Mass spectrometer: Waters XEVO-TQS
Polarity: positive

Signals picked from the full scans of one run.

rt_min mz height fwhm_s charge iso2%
9.54 542.199 1.8e7 18 - -
9.54 542.455 1.8e7 11 - -
9.54 542.391 1.7e7 17 - -
9.54 541.879 1.3e7 8 - -
9.56 542.327 1.5e7 20 - -
9.58 541.943 1.5e7 17 - -
9.58 542.135 1.5e7 28 - -
9.65 542.007 1.7e7 19 - -
9.65 326.246 1.3e7 6 - -
9.67 570.170 3.7e7 29 - -
9.67 569.978 3.2e7 30 - -
9.67 570.042 3.2e7 33 - -
9.67 571.066 1.7e7 23 - -
9.67 571.450 1.7e7 19 - -
9.67 571.386 1.6e7 19 - -
9.68 570.298 3.6e7 33 - -
9.68 570.362 3.5e7 28 - -
9.68 570.490 3.2e7 28 - -
9.68 569.850 2.8e7 28 - -
9.68 571.002 1.9e7 18 - -
9.68 570.874 1.8e7 21 - -
9.68 571.130 1.8e7 23 - -
9.68 571.194 1.8e7 28 - -
9.68 571.322 1.7e7 20 - -
9.70 570.106 3.5e7 28 - -
9.70 571.258 1.8e7 17 - -
9.70 750.344 1.3e7 22 - -
9.72 569.914 3.0e7 30 - -
9.72 569.786 2.5e7 28 - -
9.72 751.176 1.4e7 18 - -
9.72 750.408 1.4e7 42 - -
9.74 570.426 3.2e7 28 - -
9.74 570.746 1.8e7 25 - -
9.74 570.810 1.8e7 24 - -
9.74 570.938 1.8e7 20 - -
9.75 570.554 2.8e7 25 - -
9.77 570.234 3.6e7 30 - -
9.77 570.618 2.4e7 26 - -
9.77 570.682 2.3e7 24 - -
9.77 569.722 1.9e7 22 - -
9.77 571.514 1.4e7 16 - -
9.79 402.220 1.3e7 6 - -
9.90 798.476 1.3e7 11 - -
9.93 798.604 1.5e7 26 - -
10.00 683.139 1.6e7 25 - -
10.02 687.363 1.3e7 21 - -
10.04 687.491 1.3e7 8 - -
10.07 687.299 1.4e7 47 - -
10.09 798.668 1.4e7 28 - -
10.09 459.825 1.3e7 7 - -
10.20 612.669 1.5e7 129 - -
10.20 683.139 1.5e7 11 - -
10.21 834.959 1.3e7 5 - -
10.27 612.413 1.8e7 122 - -
10.27 612.797 1.5e7 101 - -
10.28 612.605 1.6e7 133 - -
10.28 834.895 1.3e7 15 - -
10.28 402.348 1.3e7 13 - -
10.30 609.213 2.4e7 206 - -
10.32 516.469 1.4e7 19 - -
10.35 612.733 1.5e7 59 - -
10.35 612.989 1.4e7 26 - -
10.41 90.963 1.5e7 32 - -
10.41 798.604 1.4e7 7 - -
10.41 388.523 1.3e7 23 - -
10.42 798.796 1.3e7 8 - -
10.44 459.889 1.4e7 11 - -
10.46 91.027 1.4e7 11 - -
10.50 91.091 1.5e7 8 - -
10.50 268.385 1.4e7 36 - -
10.50 326.502 1.4e7 12 - -
10.51 761.161 1.3e7 11 - -
10.53 402.412 1.3e7 16 - -
10.53 834.383 1.3e7 10 - -
10.55 612.285 1.9e7 194 - -
10.55 334.695 1.3e7 38 - -
10.60 401.772 1.3e7 28 - -
10.60 90.899 1.3e7 8 - -
10.62 267.745 1.5e7 22 - -
10.64 612.349 1.9e7 176 - -
10.65 612.221 2.3e7 201 - -
10.67 612.925 1.5e7 94 - -
10.69 536.247 2.0e7 217 - -
10.71 536.759 1.7e7 152 - -
10.72 460.273 1.3e7 16 - -
10.74 460.081 1.4e7 50 - -
10.78 516.469 1.5e7 24 - -
10.78 90.899 1.4e7 5 - -
10.79 536.951 1.7e7 171 - -
10.79 460.337 1.5e7 19 - -
10.79 687.235 1.3e7 8 - -
10.81 536.183 2.2e7 223 - -
10.81 537.079 1.7e7 126 - -
10.83 751.048 1.5e7 10 - -
10.85 388.523 1.4e7 10 - -
10.85 537.143 1.4e7 26 - -
10.87 90.835 1.4e7 33 - -
10.88 612.733 1.4e7 54 - -
10.90 331.431 1.5e7 13 - -
10.92 535.351 2.2e7 285 - -
10.94 91.091 1.5e7 75 - -
10.94 612.989 1.3e7 11 - -
10.94 537.207 1.3e7 25 - -
10.95 90.963 1.4e7 62 - -
10.97 535.287 1.6e7 123 - -
11.01 536.823 1.7e7 175 - -
11.01 569.914 1.4e7 34 - -
11.01 709.765 1.3e7 10 - -
11.02 750.728 1.5e7 148 - -
11.02 401.772 1.3e7 32 - -
11.06 536.375 1.7e7 186 - -
11.08 536.311 1.8e7 180 - -
11.08 268.385 1.4e7 8 - -
11.08 537.975 1.3e7 15 - -
11.13 612.477 1.6e7 127 - -
11.15 612.541 1.6e7 117 - -
11.15 90.899 1.4e7 67 - -
11.15 402.412 1.3e7 35 - -
11.17 460.145 1.5e7 28 - -
11.17 91.155 1.4e7 29 - -
11.18 536.887 1.8e7 188 - -
11.20 537.655 1.4e7 20 - -
11.20 362.665 1.3e7 16 - -
11.22 687.107 1.4e7 14 - -
11.24 387.627 1.3e7 8 - -
11.27 536.567 1.8e7 147 - -
11.29 537.015 1.7e7 138 - -
11.29 460.337 1.3e7 32 - -
11.31 536.695 1.8e7 152 - -
11.31 267.745 1.4e7 37 - -
11.31 537.847 1.3e7 65 - -
11.32 536.631 1.8e7 163 - -
11.32 516.533 1.3e7 15 - -
11.34 570.490 1.3e7 54 - -
11.36 388.523 1.4e7 10 - -
11.36 537.975 1.3e7 13 - -
11.39 687.171 1.3e7 22 - -
11.41 91.155 1.4e7 4 - -
11.43 487.731 1.3e7 69 - -
11.45 516.533 1.4e7 18 - -
11.47 537.143 1.5e7 75 - -
11.57 536.439 1.7e7 162 - -
11.61 751.048 1.3e7 8 - -
11.62 90.835 1.4e7 16 - -
11.64 536.503 1.8e7 149 - -
11.68 750.472 1.4e7 48 - -
11.75 569.978 1.3e7 19 - -
11.78 569.914 1.3e7 57 - -
11.80 612.989 1.3e7 11 - -
11.82 402.412 1.5e7 12 - -
11.82 91.155 1.3e7 37 - -
11.84 569.850 1.3e7 7 - -
11.87 750.984 1.5e7 84 - -
11.94 460.145 1.4e7 56 - -
11.99 750.536 1.5e7 86 - -
12.03 331.431 1.7e7 53 - -
12.03 402.412 1.4e7 63 - -
12.03 362.665 1.3e7 11 - -
12.03 760.521 1.3e7 10 - -
12.08 325.734 1.4e7 33 - -
12.08 460.401 1.3e7 20 - -
12.14 90.835 1.3e7 12 - -
12.19 90.963 1.3e7 23 - -
12.28 90.899 1.4e7 13 - -
12.28 91.027 1.3e7 104 - -
12.45 834.063 1.3e7 24 - -
12.51 516.533 1.3e7 11 - -
12.51 570.490 1.3e7 51 - -
12.56 687.043 1.3e7 54 - -
12.58 760.841 1.3e7 20 - -
12.61 569.850 1.3e7 17 - -
12.63 760.649 1.3e7 31 - -
12.66 331.431 1.3e7 12 - -
12.70 686.979 1.3e7 50 - -
12.70 401.708 1.3e7 15 - -
12.75 834.063 1.5e7 107 - -
12.79 387.627 1.4e7 73 - -
12.79 536.695 1.4e7 4 - -
12.84 267.745 1.4e7 71 - -
12.84 834.127 1.3e7 13 - -
12.89 750.664 1.4e7 25 - -
12.89 760.521 1.3e7 40 - -
12.91 180.506 1.3e7 12 - -
12.96 334.759 1.3e7 14 - -
13.05 181.211 1.4e7 32 - -
13.19 760.777 1.3e7 59 - -
13.21 334.759 1.3e7 7 - -
13.23 516.533 1.4e7 29 - -
13.26 335.079 1.3e7 11 - -
13.28 181.146 1.6e7 132 - -
13.30 570.490 1.4e7 38 - -
13.30 760.841 1.3e7 60 - -
13.33 90.899 1.3e7 10 - -
13.35 180.506 1.4e7 51 - -
13.46 90.963 1.3e7 13 - -
13.49 180.570 1.5e7 114 - -
13.49 460.337 1.4e7 52 - -
13.51 760.777 1.4e7 36 - -
13.55 460.017 1.3e7 49 - -
13.56 570.426 1.5e7 193 - -
13.56 516.533 1.3e7 11 - -
13.65 750.664 1.3e7 10 - -
13.74 90.835 1.4e7 6 - -
13.76 834.191 1.3e7 18 - -
13.81 569.914 1.3e7 21 - -
13.86 760.649 1.4e7 65 - -
13.93 267.745 1.3e7 48 - -
13.97 334.759 1.3e7 42 - -
14.02 834.127 1.3e7 66 - -
14.08 834.191 1.4e7 46 - -
14.08 487.795 1.4e7 13 - -
14.20 570.554 1.3e7 12 - -
14.23 760.841 1.3e7 20 - -
14.27 90.963 1.5e7 49 - -
14.27 834.127 1.3e7 11 - -
14.36 268.449 1.3e7 17 - -
14.41 612.221 1.3e7 97 - -
14.45 267.745 1.4e7 30 - -
14.62 90.899 1.4e7 19 - -
14.78 831.247 1.5e7 160 - -
